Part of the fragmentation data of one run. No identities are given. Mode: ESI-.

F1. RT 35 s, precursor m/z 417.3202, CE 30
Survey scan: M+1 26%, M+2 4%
| m/z | rel. int. |
|---|---|
| 59.0148 | 100 |

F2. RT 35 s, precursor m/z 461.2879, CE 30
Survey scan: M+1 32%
| m/z | rel. int. |
|---|---|
| 211.0329 | 5 |
| 59.0146 | 100 |

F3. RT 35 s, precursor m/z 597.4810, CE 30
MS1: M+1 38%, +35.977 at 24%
| m/z | rel. int. |
|---|---|
| 537.5065 | 37 |
| 536.4953 | 3 |
| 535.4875 | 3 |
| 534.4893 | 15 |
| 61.9889 | 100 |

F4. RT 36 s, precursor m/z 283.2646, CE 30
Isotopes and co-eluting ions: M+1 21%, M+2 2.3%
| m/z | rel. int. |
|---|---|
| 283.2647 | 100 |
| 265.2531 | 1 |

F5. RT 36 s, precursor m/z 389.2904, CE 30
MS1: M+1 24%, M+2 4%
| m/z | rel. int. |
|---|---|
| 59.0152 | 100 |

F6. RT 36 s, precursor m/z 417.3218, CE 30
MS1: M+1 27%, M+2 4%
| m/z | rel. int. |
|---|---|
| 59.0149 | 100 |

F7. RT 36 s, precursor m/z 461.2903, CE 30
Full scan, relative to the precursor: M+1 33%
| m/z | rel. int. |
|---|---|
| 211.0315 | 6 |
| 59.0145 | 100 |

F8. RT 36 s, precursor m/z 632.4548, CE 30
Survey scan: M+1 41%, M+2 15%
| m/z | rel. int. |
|---|---|
| 632.4572 | 100 |
| 630.4450 | 1 |
| 534.4916 | 2 |
| 376.2127 | 1 |

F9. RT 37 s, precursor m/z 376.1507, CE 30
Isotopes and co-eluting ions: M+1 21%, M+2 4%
| m/z | rel. int. |
|---|---|
| 126.0596 | 100 |

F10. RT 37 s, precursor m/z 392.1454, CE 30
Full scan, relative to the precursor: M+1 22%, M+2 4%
| m/z | rel. int. |
|---|---|
| 142.0510 | 100 |
| 124.0405 | 2 |
| 98.0602 | 3 |

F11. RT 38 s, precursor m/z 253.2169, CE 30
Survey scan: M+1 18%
| m/z | rel. int. |
|---|---|
| 253.2165 | 100 |
| 235.1987 | 1 |

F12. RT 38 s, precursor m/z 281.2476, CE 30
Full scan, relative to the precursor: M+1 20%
| m/z | rel. int. |
|---|---|
| 281.2473 | 100 |
| 253.2181 | 1 |

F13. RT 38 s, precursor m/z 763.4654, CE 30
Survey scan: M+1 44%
| m/z | rel. int. |
|---|---|
| 763.4683 | 100 |

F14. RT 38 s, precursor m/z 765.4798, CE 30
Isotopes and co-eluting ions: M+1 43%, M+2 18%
| m/z | rel. int. |
|---|---|
| 765.4817 | 100 |
| 763.4708 | 1 |

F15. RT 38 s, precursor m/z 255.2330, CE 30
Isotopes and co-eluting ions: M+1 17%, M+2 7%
| m/z | rel. int. |
|---|---|
| 255.2335 | 100 |
| 237.2221 | 2 |

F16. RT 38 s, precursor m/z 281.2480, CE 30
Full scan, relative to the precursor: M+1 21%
| m/z | rel. int. |
|---|---|
| 281.2486 | 100 |

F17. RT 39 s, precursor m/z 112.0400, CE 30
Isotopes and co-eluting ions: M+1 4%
| m/z | rel. int. |
|---|---|
| 65.9998 | 100 |

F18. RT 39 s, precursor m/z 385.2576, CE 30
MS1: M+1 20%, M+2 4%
| m/z | rel. int. |
|---|---|
| 349.2547 | 9 |
| 325.1917 | 11 |
| 317.2072 | 7 |
| 297.1682 | 85 |
| 293.2108 | 18 |
| 265.1431 | 100 |
| 221.1555 | 39 |
| 213.1473 | 8 |
| 139.1151 | 8 |
| 80.9163 | 12 |

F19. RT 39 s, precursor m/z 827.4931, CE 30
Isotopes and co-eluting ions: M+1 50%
| m/z | rel. int. |
|---|---|
| 753.5633 | 100 |
| 752.5560 | 6 |
| 750.5439 | 3 |
| 511.2886 | 9 |
| 304.2363 | 2 |
| 303.2327 | 3 |
| 275.2002 | 31 |
| 273.1848 | 8 |
| 253.0911 | 5 |

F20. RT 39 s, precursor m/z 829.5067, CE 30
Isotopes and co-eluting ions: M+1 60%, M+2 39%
| m/z | rel. int. |
|---|---|
| 767.5852 | 4 |
| 755.5704 | 20 |
| 754.5702 | 2 |
| 708.4929 | 3 |
| 511.2891 | 10 |
| 301.2145 | 5 |
| 277.2155 | 4 |
| 276.2056 | 4 |
| 275.2004 | 100 |
| 253.0910 | 5 |

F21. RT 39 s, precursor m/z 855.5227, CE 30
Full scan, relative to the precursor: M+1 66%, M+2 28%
| m/z | rel. int. |
|---|---|
| 781.5912 | 100 |
| 780.5880 | 7 |
| 537.3051 | 7 |
| 511.2892 | 2 |
| 303.2280 | 3 |
| 301.2162 | 87 |
| 275.2002 | 51 |
| 253.0905 | 5 |

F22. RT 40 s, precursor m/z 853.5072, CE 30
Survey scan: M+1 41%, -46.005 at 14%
| m/z | rel. int. |
|---|---|
| 779.5774 | 100 |
| 778.5736 | 10 |
| 301.2149 | 11 |

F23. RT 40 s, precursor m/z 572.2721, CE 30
| m/z | rel. int. |
|---|---|
| 276.2036 | 100 |
| 275.1995 | 57 |
| 254.0916 | 9 |
| 253.0921 | 18 |
| 61.9886 | 15 |

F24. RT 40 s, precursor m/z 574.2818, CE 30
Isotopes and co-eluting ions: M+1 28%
| m/z | rel. int. |
|---|---|
| 278.2196 | 23 |
| 277.2130 | 18 |
| 276.2060 | 9 |
| 275.1980 | 5 |
| 254.0973 | 2 |
| 253.0943 | 6 |
| 61.9887 | 100 |

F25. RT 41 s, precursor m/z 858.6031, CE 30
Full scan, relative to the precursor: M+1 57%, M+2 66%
| m/z | rel. int. |
|---|---|
| 858.5972 | 46 |
| 796.6105 | 4 |
| 784.5705 | 100 |
| 781.6028 | 2 |
| 778.5733 | 8 |
| 739.5282 | 4 |
| 739.4980 | 2 |
| 327.2313 | 21 |
| 255.2338 | 3 |
| 61.9893 | 2 |

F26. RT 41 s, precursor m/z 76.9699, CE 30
| m/z | rel. int. |
|---|---|
| 76.9720 | 36 |
| 59.9681 | 100 |

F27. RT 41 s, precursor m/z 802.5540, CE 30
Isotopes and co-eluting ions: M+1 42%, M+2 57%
| m/z | rel. int. |
|---|---|
| 802.5614 | 45 |
| 784.5656 | 5 |
| 784.5368 | 7 |
| 752.5593 | 100 |
| 750.5378 | 7 |
| 740.5490 | 6 |
| 728.5541 | 73 |
| 681.4977 | 4 |
| 303.2328 | 4 |
| 279.2327 | 5 |

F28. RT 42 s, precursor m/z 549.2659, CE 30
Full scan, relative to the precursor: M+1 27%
| m/z | rel. int. |
|---|---|
| 253.2179 | 100 |
| 253.0911 | 15 |
| 235.0834 | 2 |

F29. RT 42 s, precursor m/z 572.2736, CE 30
| m/z | rel. int. |
|---|---|
| 276.2039 | 100 |
| 275.2000 | 61 |
| 254.0978 | 8 |
| 253.0907 | 19 |
| 61.9887 | 29 |

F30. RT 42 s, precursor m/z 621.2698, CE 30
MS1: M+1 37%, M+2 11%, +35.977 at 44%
| m/z | rel. int. |
|---|---|
| 577.2430 | 100 |
| 513.2437 | 6 |

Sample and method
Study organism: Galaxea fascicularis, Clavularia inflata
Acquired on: ABI Sciex 6600 TripleTOF
Study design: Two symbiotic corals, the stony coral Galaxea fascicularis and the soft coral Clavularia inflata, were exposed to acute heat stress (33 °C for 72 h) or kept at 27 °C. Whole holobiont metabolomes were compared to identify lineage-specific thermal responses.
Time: 72 h
Method: HILIC, negative mode
Material: whole coral holobiont
Treatment: heat stress (33 °C)
Data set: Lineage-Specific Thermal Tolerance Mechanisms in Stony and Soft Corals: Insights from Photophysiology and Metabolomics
